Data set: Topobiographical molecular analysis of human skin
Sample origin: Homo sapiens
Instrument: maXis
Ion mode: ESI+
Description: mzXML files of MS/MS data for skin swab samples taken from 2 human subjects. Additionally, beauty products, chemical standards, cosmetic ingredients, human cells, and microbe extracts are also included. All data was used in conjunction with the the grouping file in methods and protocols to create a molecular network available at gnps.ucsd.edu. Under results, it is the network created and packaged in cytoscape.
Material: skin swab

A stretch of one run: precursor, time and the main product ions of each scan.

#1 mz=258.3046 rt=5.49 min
{105.036, 63} {117.096, 47} {123.079, 26} {137.096, 27} {163.076, 100} {164.079, 29} {195.119, 27} {235.104, 29} {240.268, 53} {241.238, 27}

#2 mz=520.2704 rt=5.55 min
{105.035, 22} {117.089, 23} {149.060, 100} {163.076, 43} {184.073, 23} {193.084, 41} {221.115, 21} {293.101, 89} {337.125, 37} {503.185, 17}

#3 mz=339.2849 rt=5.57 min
{105.033, 6} {163.074, 11} {184.122, 3} {207.179, 3} {209.092, 3} {211.170, 3} {254.049, 3} {287.083, 3} {337.104, 100} {337.234, 11}

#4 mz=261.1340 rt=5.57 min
{151.038, 77} {165.132, 69} {189.163, 66} {209.154, 66} {227.167, 66} {230.200, 69} {239.111, 66} {246.116, 77} {251.130, 66} {259.280, 100}

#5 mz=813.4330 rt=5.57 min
{133.104, 79} {144.088, 51} {169.101, 59} {195.112, 54} {342.171, 56} {499.327, 72} {513.242, 57} {573.266, 100} {734.354, 56} {811.424, 54}

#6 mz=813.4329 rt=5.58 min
{119.087, 75} {128.063, 70} {129.071, 60} {147.084, 60} {157.100, 60} {171.097, 63} {209.130, 79} {453.226, 100} {809.416, 62} {811.399, 73}

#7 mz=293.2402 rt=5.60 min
{107.049, 21} {133.100, 20} {151.112, 100} {177.127, 42} {205.120, 25} {223.131, 21} {229.192, 20} {257.187, 21} {275.197, 58} {276.207, 25}

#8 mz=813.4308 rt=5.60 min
{107.084, 61} {119.086, 55} {129.069, 57} {169.099, 50} {185.135, 57} {197.127, 100} {251.179, 59} {314.318, 54} {453.220, 53} {732.367, 76}

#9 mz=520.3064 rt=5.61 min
{105.035, 50} {105.067, 14} {117.090, 24} {149.021, 15} {163.075, 100} {164.078, 15} {207.065, 14} {221.118, 22} {252.152, 14} {265.104, 14}

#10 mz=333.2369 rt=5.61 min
{105.034, 18} {139.110, 3} {149.059, 100} {150.064, 10} {171.105, 3} {245.886, 3} {263.133, 3} {279.230, 3} {298.240, 4} {331.218, 4}

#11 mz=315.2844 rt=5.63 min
{105.034, 16} {107.085, 7} {121.101, 7} {141.089, 11} {141.128, 14} {149.060, 100} {150.062, 13} {155.105, 12} {157.089, 7} {298.314, 11}

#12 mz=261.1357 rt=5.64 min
{111.115, 63} {121.101, 70} {126.110, 70} {135.112, 58} {153.090, 63} {171.069, 65} {217.079, 60} {242.183, 63} {243.215, 58} {259.279, 100}

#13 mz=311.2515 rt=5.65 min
{121.070, 7} {167.105, 7} {193.122, 8} {211.136, 7} {235.167, 7} {265.214, 10} {293.211, 100} {294.213, 27} {296.310, 7} {309.161, 7}

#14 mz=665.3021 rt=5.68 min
{131.095, 7} {163.087, 8} {267.164, 9} {337.104, 49} {338.109, 8} {351.120, 100} {352.123, 21} {353.124, 8} {426.199, 7} {663.399, 7}

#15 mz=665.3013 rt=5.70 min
{337.103, 100} {338.109, 30} {339.112, 8} {351.064, 6} {351.121, 97} {352.122, 37} {435.303, 6} {459.308, 6} {513.321, 6} {663.295, 8}

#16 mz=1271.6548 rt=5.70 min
{247.153, 39} {1031.438, 100} {1091.459, 82} {1092.468, 68} {1151.496, 84} {1152.479, 62} {1211.516, 88} {1212.520, 47} {1213.492, 68} {1267.589, 64}

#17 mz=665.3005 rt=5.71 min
{259.069, 10} {333.200, 9} {335.183, 9} {337.107, 79} {338.110, 14} {351.120, 100} {352.123, 32} {353.132, 17} {644.303, 10} {663.408, 11}

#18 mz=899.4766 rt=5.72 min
{143.083, 49} {153.088, 66} {277.193, 100} {337.218, 56} {458.263, 64} {479.231, 67} {519.293, 53} {539.261, 64} {720.328, 66} {819.405, 63}

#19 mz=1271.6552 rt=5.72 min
{851.380, 41} {972.462, 53} {1031.435, 56} {1032.441, 58} {1091.460, 70} {1092.462, 40} {1151.483, 74} {1152.492, 49} {1211.507, 100} {1212.517, 72}

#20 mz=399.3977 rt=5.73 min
{257.066, 1} {296.295, 100} {297.299, 24} {298.302, 2}

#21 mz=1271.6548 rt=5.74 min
{469.277, 38} {851.366, 39} {971.422, 49} {1031.447, 52} {1091.468, 56} {1151.487, 87} {1152.492, 100} {1211.512, 60} {1213.515, 45} {1268.570, 43}

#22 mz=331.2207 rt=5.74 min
{105.034, 32} {106.033, 4} {112.084, 3} {131.059, 3} {135.116, 3} {149.059, 100} {150.064, 5} {151.067, 3} {161.067, 4} {204.184, 3}

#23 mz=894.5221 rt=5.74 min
{128.063, 39} {129.071, 65} {131.087, 55} {178.077, 45} {193.101, 52} {457.258, 41} {517.283, 49} {757.359, 40} {817.381, 100} {818.398, 87}

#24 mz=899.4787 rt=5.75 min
{117.069, 100} {128.061, 78} {142.081, 76} {171.115, 74} {337.217, 90} {480.234, 73} {539.266, 80} {659.317, 88} {849.370, 82} {850.334, 73}

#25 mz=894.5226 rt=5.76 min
{117.069, 94} {155.080, 62} {169.100, 62} {223.150, 82} {337.215, 100} {398.234, 79} {757.360, 89} {817.395, 98} {818.384, 68} {819.389, 71}

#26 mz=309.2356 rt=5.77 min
{153.089, 36} {163.076, 14} {165.090, 25} {171.102, 22} {178.130, 15} {245.193, 17} {263.201, 20} {291.198, 100} {292.198, 30} {293.201, 14}

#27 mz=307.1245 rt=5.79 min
{153.091, 44} {163.074, 22} {164.080, 11} {165.089, 29} {177.128, 18} {179.107, 13} {245.190, 14} {263.200, 24} {273.182, 14} {291.196, 100}

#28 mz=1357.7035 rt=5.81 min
{1057.461, 50} {1117.497, 44} {1177.501, 54} {1237.515, 83} {1237.538, 70} {1238.539, 58} {1239.534, 47} {1297.543, 100} {1298.547, 62} {1353.615, 89}

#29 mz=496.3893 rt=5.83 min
{104.107, 100} {124.998, 53} {155.104, 33} {173.053, 33} {184.075, 82} {242.165, 35} {258.167, 33} {261.115, 39} {375.250, 35} {395.142, 34}

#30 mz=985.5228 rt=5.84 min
{119.085, 90} {143.083, 91} {221.134, 83} {303.208, 88} {363.234, 100} {364.236, 84} {445.243, 79} {505.253, 84} {625.301, 90} {805.359, 83}

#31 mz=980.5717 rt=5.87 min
{153.072, 31} {191.085, 37} {195.119, 62} {206.103, 31} {209.127, 42} {246.132, 35} {261.156, 41} {303.217, 34} {903.428, 100} {904.423, 38}

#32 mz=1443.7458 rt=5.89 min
{329.189, 31} {703.384, 44} {1203.584, 38} {1263.524, 34} {1265.512, 33} {1323.563, 63} {1357.559, 33} {1383.585, 100} {1384.600, 90} {1440.669, 41}

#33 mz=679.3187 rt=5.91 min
{217.123, 4} {317.179, 4} {335.184, 3} {335.214, 5} {337.105, 100} {338.106, 17} {365.134, 52} {366.137, 16} {367.140, 4} {677.330, 6}

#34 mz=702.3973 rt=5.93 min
{105.034, 19} {106.039, 3} {163.075, 44} {164.080, 8} {343.154, 20} {344.157, 5} {360.179, 4} {360.346, 2} {361.183, 2} {365.136, 100}

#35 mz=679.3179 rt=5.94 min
{335.217, 3} {337.105, 100} {338.107, 26} {365.135, 53} {366.137, 12} {367.139, 8} {441.206, 4} {463.228, 3} {581.366, 3} {677.377, 4}

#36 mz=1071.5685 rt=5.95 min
{195.118, 47} {209.128, 54} {211.148, 53} {263.133, 48} {389.246, 100} {449.261, 55} {651.311, 56} {892.398, 53} {1068.504, 48} {1069.457, 64}

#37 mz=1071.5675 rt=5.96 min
{117.070, 46} {131.086, 74} {155.090, 45} {329.228, 64} {449.268, 62} {651.307, 100} {711.334, 55} {771.352, 41} {831.373, 64} {1068.500, 50}

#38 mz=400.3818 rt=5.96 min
{153.992, 73} {179.007, 73} {195.033, 73} {229.196, 77} {249.086, 80} {309.171, 83} {317.191, 87} {370.271, 70} {381.263, 70} {384.352, 100}

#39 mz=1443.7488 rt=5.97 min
{641.331, 48} {1083.467, 48} {1323.573, 74} {1324.561, 75} {1327.559, 47} {1383.565, 100} {1384.591, 86} {1386.571, 55} {1439.645, 64} {1440.625, 45}

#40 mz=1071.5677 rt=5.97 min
{119.086, 41} {129.067, 36} {179.091, 41} {199.144, 37} {771.357, 36} {772.370, 40} {831.379, 79} {891.417, 50} {990.447, 37} {1067.509, 100}

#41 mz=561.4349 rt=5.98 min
{157.089, 47} {233.192, 92} {234.191, 56} {245.139, 55} {321.176, 61} {541.372, 60} {552.874, 100} {555.347, 61} {556.343, 74} {559.327, 66}

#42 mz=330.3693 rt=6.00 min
{105.035, 22} {109.103, 9} {149.059, 80} {150.061, 22} {268.300, 14} {269.243, 6} {282.319, 8} {294.315, 15} {312.326, 100} {313.329, 27}

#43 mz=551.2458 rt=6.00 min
{105.033, 33} {106.036, 7} {149.060, 100} {150.062, 12} {163.077, 3} {193.086, 45} {194.091, 11} {338.106, 3} {341.102, 6} {342.105, 3}

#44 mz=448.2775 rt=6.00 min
{105.034, 28} {106.039, 7} {127.110, 9} {149.060, 37} {163.076, 100} {165.081, 9} {251.126, 7} {279.164, 7} {307.149, 8} {445.328, 7}

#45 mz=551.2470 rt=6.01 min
{105.033, 30} {106.035, 6} {149.060, 100} {150.061, 9} {193.086, 56} {194.091, 12} {337.096, 6} {341.102, 12} {352.146, 7} {385.127, 7}

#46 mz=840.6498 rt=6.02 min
{150.072, 46} {177.095, 48} {234.192, 51} {277.214, 60} {384.025, 40} {595.357, 48} {607.371, 42} {823.539, 100} {824.545, 51} {826.923, 40}

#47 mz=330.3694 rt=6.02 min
{105.035, 21} {106.039, 11} {110.979, 5} {120.064, 5} {149.060, 100} {150.063, 6} {256.098, 6} {269.248, 10} {312.328, 50} {313.329, 15}

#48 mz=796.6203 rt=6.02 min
{107.051, 59} {118.076, 50} {121.066, 68} {149.097, 71} {149.126, 77} {233.191, 100} {277.217, 64} {779.506, 93} {780.520, 73} {793.444, 52}

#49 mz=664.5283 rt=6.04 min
{105.032, 17} {233.187, 17} {235.002, 16} {325.202, 16} {365.134, 100} {366.136, 25} {493.240, 21} {535.310, 16} {647.441, 34} {648.444, 28}

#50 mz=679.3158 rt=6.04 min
{163.076, 10} {319.190, 20} {320.198, 10} {337.105, 63} {337.204, 32} {338.105, 21} {365.133, 100} {366.138, 27} {367.145, 10} {675.322, 9}

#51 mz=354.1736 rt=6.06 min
{105.034, 100} {106.040, 21} {108.089, 16} {113.054, 20} {118.094, 17} {147.120, 17} {163.074, 84} {235.134, 17} {281.161, 19} {310.314, 20}

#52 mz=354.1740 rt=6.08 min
{105.033, 91} {163.076, 100} {221.084, 31} {253.096, 18} {264.101, 21} {281.108, 18} {293.115, 33} {307.265, 18} {343.096, 18} {352.656, 18}

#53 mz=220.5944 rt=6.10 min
{105.033, 52} {160.992, 19} {163.075, 39} {164.078, 11} {178.999, 17} {191.052, 10} {200.057, 10} {209.065, 100} {215.019, 10} {218.068, 34}

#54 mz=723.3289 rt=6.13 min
{163.077, 2} {170.165, 1} {214.984, 1} {227.124, 3} {283.135, 2} {365.132, 2} {381.028, 2} {381.110, 100} {382.112, 21} {383.110, 11}

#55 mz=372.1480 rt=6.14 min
{105.034, 81} {106.040, 9} {135.052, 7} {163.075, 100} {164.079, 23} {253.016, 7} {303.682, 7} {354.337, 8} {369.430, 8} {370.114, 71}

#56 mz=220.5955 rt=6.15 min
{105.033, 47} {106.036, 11} {160.990, 20} {163.076, 35} {179.003, 23} {191.054, 12} {209.065, 100} {210.073, 10} {215.025, 21} {218.068, 31}

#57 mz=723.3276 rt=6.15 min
{163.150, 6} {180.006, 6} {301.203, 6} {365.137, 20} {366.142, 9} {381.111, 100} {382.113, 33} {383.104, 15} {519.162, 7} {702.404, 6}

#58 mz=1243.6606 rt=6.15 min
{117.070, 88} {169.100, 80} {195.111, 49} {763.373, 78} {823.385, 70} {1063.467, 73} {1123.500, 93} {1124.490, 63} {1183.515, 100} {1240.586, 90}

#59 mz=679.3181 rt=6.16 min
{163.078, 2} {297.169, 2} {323.139, 1} {335.224, 2} {337.104, 41} {338.107, 7} {339.112, 2} {365.136, 100} {366.140, 18} {367.144, 5}

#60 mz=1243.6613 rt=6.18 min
{381.265, 41} {621.332, 46} {823.383, 46} {1003.459, 56} {1004.453, 60} {1063.457, 45} {1123.495, 68} {1183.516, 100} {1185.528, 44} {1239.574, 53}

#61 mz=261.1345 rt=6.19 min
{106.074, 51} {109.102, 56} {111.042, 59} {121.106, 51} {137.093, 54} {161.135, 71} {207.141, 49} {228.865, 63} {245.223, 100} {259.203, 59}

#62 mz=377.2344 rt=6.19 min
{163.015, 7} {185.129, 7} {223.162, 7} {249.142, 8} {297.238, 100} {298.250, 20} {337.074, 8} {355.209, 11} {374.364, 8} {375.369, 11}

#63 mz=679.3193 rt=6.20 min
{319.186, 3} {335.120, 5} {337.105, 50} {337.199, 6} {338.105, 8} {365.136, 100} {365.264, 5} {366.140, 33} {367.138, 5} {642.414, 3}

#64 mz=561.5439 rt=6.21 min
{95.085, 100} {147.086, 65} {149.062, 95} {249.180, 72} {364.679, 60} {419.258, 58} {422.349, 70} {525.466, 60} {558.314, 91} {558.963, 72}

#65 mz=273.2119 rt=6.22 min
{116.078, 24} {129.027, 24} {182.104, 32} {183.114, 24} {197.133, 95} {212.158, 33} {218.194, 24} {225.127, 38} {226.127, 26} {255.170, 100}

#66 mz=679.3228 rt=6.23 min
{141.070, 2} {291.812, 2} {337.105, 43} {337.192, 3} {338.103, 7} {339.108, 4} {365.136, 100} {365.922, 2} {366.139, 29} {367.139, 4}

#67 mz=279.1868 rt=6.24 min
{121.027, 14} {122.034, 4} {147.115, 6} {149.023, 100} {150.027, 19} {167.034, 11} {179.144, 6} {223.093, 5} {235.088, 6} {263.236, 8}

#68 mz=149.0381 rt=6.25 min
{105.033, 100} {107.047, 26} {121.029, 55} {147.115, 22}

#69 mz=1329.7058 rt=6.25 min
{708.384, 41} {1089.500, 40} {1149.506, 77} {1150.502, 52} {1151.521, 48} {1209.539, 65} {1210.530, 56} {1269.553, 100} {1270.551, 80} {1271.553, 65}

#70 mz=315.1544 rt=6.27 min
{105.033, 40} {137.134, 6} {143.072, 6} {149.060, 100} {150.064, 10} {151.067, 6} {175.142, 7} {183.098, 6} {209.101, 7} {279.229, 13}

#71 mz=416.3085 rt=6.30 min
{111.046, 5} {141.115, 7} {151.097, 41} {155.095, 5} {203.107, 5} {312.228, 5} {319.284, 100} {320.286, 21} {321.290, 6} {350.159, 5}

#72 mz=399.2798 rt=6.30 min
{107.068, 7} {126.135, 7} {133.084, 16} {151.096, 84} {169.194, 7} {225.222, 7} {257.247, 7} {319.284, 100} {320.287, 32} {399.275, 13}

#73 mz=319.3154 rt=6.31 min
{150.062, 62} {151.097, 63} {152.061, 37} {167.913, 40} {169.199, 40} {190.992, 45} {260.123, 37} {296.197, 42} {301.223, 68} {317.208, 100}

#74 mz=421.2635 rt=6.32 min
{119.086, 6} {123.076, 5} {125.130, 6} {141.110, 6} {183.114, 5} {227.203, 11} {239.144, 6} {305.265, 7} {341.265, 100} {342.267, 17}

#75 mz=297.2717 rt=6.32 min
{145.099, 14} {153.129, 20} {169.122, 100} {170.125, 20} {233.227, 15} {237.151, 13} {251.235, 17} {277.217, 20} {279.231, 81} {280.233, 24}

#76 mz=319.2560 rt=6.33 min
{105.031, 88} {106.038, 84} {152.152, 100} {170.087, 84} {207.133, 88} {233.120, 84} {261.150, 88} {265.254, 88} {283.262, 88} {307.674, 92}

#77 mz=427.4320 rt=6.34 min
{128.982, 2} {273.157, 2} {319.195, 2} {324.325, 100} {325.329, 27} {326.338, 5} {339.130, 3} {365.143, 2} {375.243, 3} {411.365, 4}

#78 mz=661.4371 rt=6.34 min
{107.089, 6} {125.132, 6} {261.127, 9} {365.135, 100} {366.139, 40} {367.182, 12} {439.253, 8} {483.364, 7} {563.740, 6} {661.446, 13}

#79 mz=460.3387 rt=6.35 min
{133.085, 12} {195.121, 25} {225.154, 9} {257.256, 9} {319.276, 11} {363.311, 100} {364.313, 26} {365.314, 12} {380.339, 13} {403.191, 9}

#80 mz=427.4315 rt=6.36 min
{166.094, 10} {188.098, 9} {238.132, 9} {245.132, 9} {324.325, 100} {324.370, 13} {325.327, 26} {345.203, 9} {419.185, 9} {425.322, 12}

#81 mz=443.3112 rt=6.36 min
{133.086, 9} {178.093, 8} {195.121, 31} {196.123, 16} {363.310, 100} {364.314, 21} {427.309, 10} {441.261, 16} {441.323, 17} {441.778, 9}

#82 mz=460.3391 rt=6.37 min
{95.072, 8} {133.087, 12} {195.126, 19} {233.077, 8} {279.244, 9} {281.241, 16} {363.311, 100} {364.313, 27} {441.319, 8} {442.333, 9}

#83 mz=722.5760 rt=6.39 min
{121.065, 19} {335.254, 32} {365.136, 82} {366.142, 49} {379.150, 100} {380.151, 35} {381.164, 18} {691.433, 25} {705.470, 24} {706.485, 19}

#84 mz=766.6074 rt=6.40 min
{95.048, 57} {147.115, 66} {204.102, 57} {389.253, 70} {423.180, 75} {580.278, 57} {587.914, 73} {743.349, 57} {749.503, 100} {764.311, 57}

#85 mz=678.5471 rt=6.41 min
{133.085, 9} {337.103, 46} {338.104, 21} {365.136, 100} {366.136, 24} {367.143, 20} {379.154, 14} {380.157, 13} {661.450, 18} {662.455, 6}

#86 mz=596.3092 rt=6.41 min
{105.033, 40} {106.039, 13} {149.059, 58} {163.075, 100} {164.079, 13} {193.085, 58} {221.118, 28} {341.103, 50} {369.132, 19} {399.143, 23}

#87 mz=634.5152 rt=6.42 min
{119.084, 18} {177.113, 16} {213.131, 12} {221.090, 14} {337.104, 100} {338.109, 32} {427.205, 13} {617.429, 46} {618.427, 26} {619.445, 12}

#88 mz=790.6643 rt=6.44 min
{195.127, 32} {221.152, 35} {265.162, 32} {301.790, 32} {407.057, 37} {439.323, 35} {477.318, 40} {611.814, 32} {778.942, 38} {788.570, 100}

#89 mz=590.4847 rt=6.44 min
{121.066, 13} {133.085, 22} {177.108, 20} {265.165, 18} {277.092, 12} {335.256, 11} {336.254, 11} {447.263, 14} {573.398, 100} {574.401, 34}

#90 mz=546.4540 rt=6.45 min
{143.108, 9} {177.113, 9} {221.139, 12} {291.228, 14} {335.257, 11} {336.260, 9} {337.108, 29} {403.231, 30} {529.375, 100} {530.376, 39}

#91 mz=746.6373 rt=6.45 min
{243.128, 22} {251.177, 28} {309.196, 36} {381.294, 23} {423.732, 23} {565.342, 29} {729.531, 35} {730.535, 29} {744.477, 26} {744.549, 100}

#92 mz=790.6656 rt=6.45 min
{106.040, 45} {115.112, 38} {151.106, 38} {307.251, 46} {331.111, 42} {398.739, 48} {543.247, 38} {771.556, 48} {773.559, 86} {788.575, 100}

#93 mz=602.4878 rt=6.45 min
{133.082, 23} {233.077, 77} {261.112, 22} {337.097, 20} {365.135, 100} {366.136, 36} {381.093, 95} {382.096, 17} {600.376, 30} {600.877, 24}

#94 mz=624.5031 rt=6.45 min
{89.057, 59} {133.086, 55} {177.113, 50} {255.207, 39} {309.185, 47} {365.135, 42} {435.331, 39} {615.933, 100} {616.424, 53} {622.385, 45}

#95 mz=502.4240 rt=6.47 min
{121.070, 18} {133.088, 18} {279.231, 17} {359.205, 46} {407.335, 100} {408.342, 24} {424.361, 42} {485.346, 73} {486.349, 24} {487.351, 17}

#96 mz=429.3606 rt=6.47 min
{133.084, 77} {165.096, 58} {183.111, 48} {233.112, 81} {245.181, 48} {312.294, 100} {320.670, 48} {329.188, 92} {344.235, 48} {427.349, 54}

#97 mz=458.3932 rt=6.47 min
{107.082, 13} {121.065, 9} {133.087, 14} {291.233, 13} {309.081, 13} {315.179, 100} {316.188, 9} {421.295, 9} {441.318, 44} {442.332, 11}

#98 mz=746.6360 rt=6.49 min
{113.130, 31} {199.094, 18} {221.127, 26} {304.022, 17} {387.250, 29} {483.361, 100} {484.371, 42} {504.908, 19} {729.536, 89} {744.542, 67}

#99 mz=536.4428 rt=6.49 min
{124.080, 40} {133.088, 35} {177.113, 36} {436.783, 35} {527.874, 81} {528.379, 100} {528.873, 34} {530.343, 49} {534.342, 74} {534.833, 62}

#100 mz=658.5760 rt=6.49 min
{133.087, 42} {221.148, 40} {365.135, 44} {459.269, 27} {469.329, 29} {639.424, 30} {639.465, 40} {641.482, 35} {642.497, 53} {656.491, 100}

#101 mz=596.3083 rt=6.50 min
{105.033, 61} {149.060, 82} {150.065, 8} {163.075, 100} {193.086, 37} {221.117, 16} {341.102, 42} {342.104, 14} {369.132, 18} {399.143, 14}

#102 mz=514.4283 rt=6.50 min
{133.086, 29} {414.758, 21} {417.231, 24} {505.862, 100} {506.359, 96} {506.863, 28} {508.340, 51} {508.839, 28} {512.326, 33} {512.824, 25}

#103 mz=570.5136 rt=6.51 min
{133.085, 27} {177.112, 32} {189.043, 22} {221.138, 29} {233.072, 22} {283.171, 20} {363.249, 21} {371.231, 36} {553.429, 100} {554.432, 42}

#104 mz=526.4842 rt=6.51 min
{133.088, 28} {177.116, 45} {221.137, 43} {284.146, 21} {327.201, 52} {507.386, 63} {508.379, 27} {509.404, 100} {510.411, 33} {524.416, 42}

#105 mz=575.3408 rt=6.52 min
{105.034, 61} {149.059, 60} {163.075, 100} {193.085, 46} {261.104, 26} {337.103, 50} {365.130, 31} {455.332, 40} {471.328, 26} {573.398, 26}

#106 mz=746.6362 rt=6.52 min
{131.070, 22} {133.086, 34} {183.208, 32} {252.945, 22} {309.191, 26} {483.385, 29} {729.537, 100} {730.542, 62} {743.447, 27} {744.539, 48}

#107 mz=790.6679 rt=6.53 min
{133.088, 62} {163.079, 65} {183.214, 65} {252.158, 65} {262.118, 72} {450.302, 72} {773.557, 100} {774.555, 98} {787.499, 80} {788.571, 80}

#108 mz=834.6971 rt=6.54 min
{113.131, 29} {127.151, 29} {131.079, 28} {133.087, 34} {184.069, 33} {221.138, 34} {271.263, 30} {817.589, 100} {818.582, 46} {820.616, 24}

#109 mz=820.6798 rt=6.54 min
{133.085, 82} {177.116, 47} {221.136, 54} {257.244, 34} {353.212, 38} {547.365, 33} {803.575, 100} {804.571, 91} {817.593, 85} {818.587, 40}

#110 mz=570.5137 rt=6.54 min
{133.090, 14} {177.114, 18} {221.137, 27} {271.264, 15} {315.293, 17} {327.208, 15} {371.225, 33} {553.430, 100} {554.432, 39} {568.447, 16}

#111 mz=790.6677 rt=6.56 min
{133.086, 50} {141.160, 17} {177.110, 28} {221.141, 19} {315.292, 26} {397.241, 23} {485.295, 24} {529.332, 17} {773.559, 100} {774.566, 44}

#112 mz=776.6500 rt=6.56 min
{133.084, 24} {177.111, 32} {221.133, 19} {353.219, 20} {397.234, 21} {441.266, 20} {759.548, 100} {760.550, 21} {773.558, 39} {774.568, 35}

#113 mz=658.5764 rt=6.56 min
{133.087, 32} {238.140, 21} {265.173, 23} {353.218, 23} {365.133, 24} {459.285, 21} {562.406, 21} {641.486, 100} {642.487, 55} {656.489, 36}

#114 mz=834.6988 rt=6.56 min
{133.086, 63} {177.117, 37} {247.106, 27} {353.213, 33} {415.249, 28} {427.149, 38} {441.263, 27} {747.811, 27} {817.586, 100} {818.601, 54}

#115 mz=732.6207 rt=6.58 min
{133.085, 51} {177.112, 25} {221.137, 40} {265.163, 18} {301.274, 24} {397.240, 23} {715.521, 100} {716.528, 50} {729.532, 53} {730.537, 46}

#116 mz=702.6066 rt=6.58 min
{133.083, 26} {221.140, 19} {265.166, 17} {315.288, 30} {365.136, 37} {503.311, 27} {605.420, 18} {685.510, 100} {686.511, 34} {687.524, 25}

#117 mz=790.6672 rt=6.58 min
{111.124, 15} {177.111, 40} {221.140, 15} {309.200, 19} {353.214, 21} {397.253, 15} {529.327, 17} {773.560, 100} {774.563, 58} {775.569, 15}

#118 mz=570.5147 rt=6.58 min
{133.086, 49} {177.112, 45} {233.074, 13} {272.264, 13} {371.228, 34} {372.227, 13} {538.324, 13} {538.834, 13} {553.433, 100} {554.434, 51}
